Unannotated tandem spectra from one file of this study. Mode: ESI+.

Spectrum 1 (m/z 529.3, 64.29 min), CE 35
459.4 15
509.1 19
509.9 13
511.1 21
511.8 17
513.3 55
514.3 28
517.3 93
519.3 100
520.4 27

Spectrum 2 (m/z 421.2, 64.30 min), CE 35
227.1 15
330.9 24
331.9 46
348.5 14
357.0 19
376.3 28
402.7 21
403.6 26
412.0 100
412.8 16

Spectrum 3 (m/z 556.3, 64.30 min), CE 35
414.2 4
464.3 2
470.0 3
495.0 2
513.6 11
538.6 4
540.6 10
544.5 100
546.2 13
547.2 2

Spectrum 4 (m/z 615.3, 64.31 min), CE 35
542.1 41
550.7 93
551.8 45
596.2 48
597.4 77
598.9 76
599.8 30
603.0 100
605.2 90
606.2 80

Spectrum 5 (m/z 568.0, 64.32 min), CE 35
508.4 33
524.2 33
549.5 91
550.4 47
551.6 86
555.6 100
556.4 55
557.5 88
558.7 71
559.4 35

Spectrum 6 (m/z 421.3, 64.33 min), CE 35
317.7 21
330.9 62
332.0 100
341.1 24
361.1 20
403.0 56
408.2 25
409.1 26
411.6 59
412.5 67

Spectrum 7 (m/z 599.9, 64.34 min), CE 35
536.2 29
557.9 25
579.5 27
581.7 100
582.6 52
585.9 36
587.3 87
588.4 86
589.7 79
590.9 56

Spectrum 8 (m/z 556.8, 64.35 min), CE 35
414.5 5
464.0 2
470.0 2
513.7 8
538.8 4
540.7 10
544.7 100
546.1 8
546.8 9
550.3 2

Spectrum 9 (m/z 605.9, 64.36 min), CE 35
534.4 32
561.5 44
585.3 31
588.3 66
589.4 48
593.4 37
594.2 62
595.2 29
596.4 100
597.3 51

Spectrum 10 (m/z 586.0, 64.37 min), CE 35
521.4 18
543.0 21
566.8 13
568.3 34
569.4 27
573.7 32
574.5 13
575.9 100
576.8 35
577.7 35

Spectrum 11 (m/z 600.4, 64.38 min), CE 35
536.5 40
555.4 23
582.0 91
583.5 67
584.5 29
585.8 30
588.0 100
589.0 47
590.0 36
591.1 85

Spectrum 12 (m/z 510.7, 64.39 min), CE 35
446.7 14
453.1 16
454.4 17
466.0 20
467.4 15
492.3 39
493.4 51
495.5 21
501.7 100
502.5 35

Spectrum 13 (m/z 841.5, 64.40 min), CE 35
516.6 9
753.8 4
759.3 8
768.2 26
776.4 6
777.4 13
795.4 8
823.3 100
824.2 11
826.3 51

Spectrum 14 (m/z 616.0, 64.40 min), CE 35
551.6 51
572.8 20
597.4 44
598.4 70
599.4 41
600.4 54
601.4 24
603.8 100
604.8 35
606.5 85

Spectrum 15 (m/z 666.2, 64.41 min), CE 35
593.9 36
600.0 31
647.3 67
648.4 100
649.4 54
651.3 39
652.4 50
654.1 79
655.8 50
656.7 93

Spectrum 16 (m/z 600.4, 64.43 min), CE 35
535.3 30
580.3 25
582.6 80
583.7 68
584.6 30
586.2 30
588.1 100
590.0 78
590.9 35
591.9 58

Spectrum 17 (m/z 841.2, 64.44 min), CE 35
516.5 7
759.3 10
767.9 18
768.5 10
776.9 10
777.7 8
795.8 6
823.2 100
824.1 8
826.2 46

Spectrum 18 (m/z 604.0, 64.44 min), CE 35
559.4 43
560.5 40
584.9 38
586.5 44
587.6 45
591.4 38
592.0 83
593.8 100
594.7 91
595.7 39

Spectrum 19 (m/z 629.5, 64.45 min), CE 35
562.9 54
611.3 90
612.5 81
613.1 50
614.0 100
616.9 72
617.9 60
618.7 46
619.7 65
620.6 99

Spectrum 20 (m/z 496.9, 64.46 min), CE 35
430.4 21
440.2 20
478.4 54
479.3 100
480.4 54
482.9 25
487.0 35
488.0 72
489.1 31
497.1 22

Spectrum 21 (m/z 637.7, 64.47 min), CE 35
578.9 26
594.1 27
619.4 76
620.3 64
621.5 55
622.2 34
625.6 68
628.0 100
628.8 66
631.1 36

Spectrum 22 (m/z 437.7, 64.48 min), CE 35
309.3 30
368.1 31
392.5 28
393.3 52
394.3 56
419.3 47
420.3 90
425.2 38
428.5 100
430.5 55

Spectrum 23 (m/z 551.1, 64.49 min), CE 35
494.1 27
506.5 29
507.5 58
532.2 37
533.3 100
534.2 25
539.2 82
540.9 60
541.9 45
544.4 23

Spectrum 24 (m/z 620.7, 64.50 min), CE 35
548.0 27
576.6 46
602.3 95
603.3 70
604.1 47
605.6 70
608.2 100
609.1 53
611.2 57
612.0 28

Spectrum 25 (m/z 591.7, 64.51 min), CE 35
526.1 12
573.3 13
574.3 13
574.9 14
575.6 29
579.1 36
579.8 15
581.3 100
582.3 22
583.0 11

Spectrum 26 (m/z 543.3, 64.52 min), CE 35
227.2 20
355.2 19
395.5 28
406.5 48
411.7 29
420.5 100
475.5 70
484.5 83
499.6 57
532.0 35

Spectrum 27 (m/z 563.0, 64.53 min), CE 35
335.4 50
448.6 37
475.4 36
500.2 53
504.6 42
546.7 35
550.5 98
551.3 100
552.4 81
553.2 49

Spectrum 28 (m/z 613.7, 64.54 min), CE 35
550.4 17
569.7 14
595.4 47
596.5 100
598.4 15
601.0 23
601.7 32
602.4 15
603.2 17
604.4 31

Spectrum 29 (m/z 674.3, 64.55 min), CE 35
561.5 23
614.6 14
629.4 14
656.8 50
658.3 53
659.8 23
661.0 68
662.4 67
663.1 22
665.4 100

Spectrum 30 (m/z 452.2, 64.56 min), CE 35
367.2 57
381.2 32
407.1 31
408.1 69
409.3 38
434.2 94
435.3 78
437.3 67
441.4 31
443.0 100

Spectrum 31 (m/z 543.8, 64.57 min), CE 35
355.3 18
395.5 29
406.3 33
411.8 29
420.5 100
475.5 60
484.6 77
499.4 32
500.2 24
532.0 27

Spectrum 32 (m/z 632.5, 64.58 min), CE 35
396.3 32
475.3 64
589.4 41
614.3 100
615.6 62
616.7 34
617.3 34
620.3 63
622.6 82
623.8 48

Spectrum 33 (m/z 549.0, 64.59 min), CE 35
420.3 18
487.3 19
508.1 21
530.3 32
531.5 46
532.4 25
537.6 62
538.7 100
539.6 47
540.4 46

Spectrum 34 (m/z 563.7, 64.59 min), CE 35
336.3 52
499.6 65
504.8 81
522.4 48
546.1 63
547.1 49
551.1 100
552.1 74
553.3 66
554.3 52

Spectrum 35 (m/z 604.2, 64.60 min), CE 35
534.0 28
545.9 38
560.1 39
586.2 76
587.4 31
589.1 28
592.1 81
594.2 100
595.3 52
596.1 30

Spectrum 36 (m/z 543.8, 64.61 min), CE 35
355.5 27
406.4 59
412.0 45
420.3 100
421.0 34
475.4 65
476.2 32
484.4 88
499.8 73
532.1 36

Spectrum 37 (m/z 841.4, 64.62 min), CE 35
516.4 7
759.3 10
767.9 11
768.6 14
777.3 11
781.4 4
795.7 5
823.4 100
826.3 52
832.0 5

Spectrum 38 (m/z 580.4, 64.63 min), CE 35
519.5 9
536.7 15
537.6 24
562.6 11
564.1 83
565.2 13
568.0 100
568.7 35
569.8 76
570.7 25

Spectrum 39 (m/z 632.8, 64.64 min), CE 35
475.3 100
588.5 38
614.2 51
615.1 60
616.6 43
620.1 46
621.0 42
621.8 48
623.1 81
623.9 59

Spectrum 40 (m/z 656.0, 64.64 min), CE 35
496.7 10
589.4 12
590.0 57
611.7 22
613.0 12
637.7 15
638.6 77
643.6 17
646.6 27
647.4 100

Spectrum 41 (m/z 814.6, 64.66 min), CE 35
475.4 54
499.5 59
578.6 62
596.5 100
613.6 94
661.5 72
741.8 72
772.6 51
796.9 67
805.8 68

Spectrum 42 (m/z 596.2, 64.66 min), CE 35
310.2 27
465.4 24
483.4 28
533.3 29
578.4 100
579.6 49
584.3 84
586.2 36
586.8 39
587.5 29

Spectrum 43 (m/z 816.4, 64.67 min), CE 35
578.4 27
596.4 32
597.5 43
613.6 30
614.5 27
742.9 43
751.8 23
798.3 45
807.0 100
807.7 44

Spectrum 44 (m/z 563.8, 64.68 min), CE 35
336.5 37
449.6 27
521.2 28
545.6 27
547.2 34
548.7 52
551.7 100
552.9 63
553.5 44
554.3 56

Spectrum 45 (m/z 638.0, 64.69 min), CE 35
565.0 22
576.9 23
593.5 51
619.4 90
620.5 58
621.9 82
623.9 29
626.0 70
628.3 100
629.4 44

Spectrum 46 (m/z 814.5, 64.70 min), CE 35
475.4 45
499.4 52
578.4 52
596.6 100
613.4 62
661.5 51
741.4 51
772.5 28
797.3 61
805.7 63

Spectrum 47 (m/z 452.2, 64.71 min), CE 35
380.0 35
407.3 42
408.1 39
408.8 74
434.0 91
435.2 40
436.8 42
438.0 49
443.0 100
444.0 60

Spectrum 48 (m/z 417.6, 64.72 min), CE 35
306.9 29
362.0 46
373.1 46
374.1 38
399.1 29
400.2 50
403.4 32
407.5 31
408.5 100
409.4 63

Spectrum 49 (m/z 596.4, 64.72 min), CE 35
310.2 28
384.3 39
483.2 28
551.4 26
578.3 100
579.5 30
583.7 33
584.6 40
586.6 58
587.6 29

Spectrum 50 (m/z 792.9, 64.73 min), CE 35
676.5 24
720.2 30
730.3 17
732.4 22
749.6 21
774.7 68
775.5 100
777.9 87
781.0 45
784.1 16

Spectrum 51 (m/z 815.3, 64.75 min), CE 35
475.4 34
499.5 42
578.5 37
596.5 84
613.4 67
661.5 45
741.7 54
772.6 33
797.3 56
805.8 100

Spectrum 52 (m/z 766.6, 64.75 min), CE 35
467.3 26
468.3 22
485.2 30
524.4 30
581.6 57
638.1 35
681.5 100
682.1 21
693.4 30
748.9 39

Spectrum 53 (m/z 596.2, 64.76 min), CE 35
356.4 27
483.2 43
551.4 36
576.6 27
577.8 100
578.5 95
579.8 37
584.1 71
586.3 28
587.2 58

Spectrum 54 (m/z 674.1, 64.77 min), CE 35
561.5 34
615.8 41
630.3 33
655.5 29
658.3 74
661.0 93
662.0 26
662.7 100
665.1 88
665.8 26

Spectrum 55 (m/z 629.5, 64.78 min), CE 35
563.4 55
585.6 53
609.4 43
611.2 86
612.0 68
613.0 76
614.2 48
616.9 69
617.9 79
620.2 100

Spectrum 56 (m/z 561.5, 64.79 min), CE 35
495.6 12
499.6 13
516.7 15
520.1 11
540.9 26
541.9 12
545.5 60
546.6 56
549.6 99
551.3 100

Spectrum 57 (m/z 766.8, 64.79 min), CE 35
353.3 17
467.2 21
468.3 19
485.4 29
524.7 29
581.6 48
638.1 28
681.7 100
693.5 22
749.3 36

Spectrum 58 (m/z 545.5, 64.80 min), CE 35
288.3 100
482.9 35
527.2 40
528.3 42
529.3 25
530.0 36
533.1 38
536.0 34
536.9 42
545.9 25

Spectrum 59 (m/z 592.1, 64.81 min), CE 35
547.6 28
573.3 23
574.4 26
575.5 64
576.3 19
578.4 23
579.3 41
580.3 26
581.7 100
582.7 35

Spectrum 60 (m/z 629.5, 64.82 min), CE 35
513.3 28
563.4 59
587.7 17
611.1 17
614.0 25
614.8 18
617.4 100
618.7 25
619.6 28
620.7 58
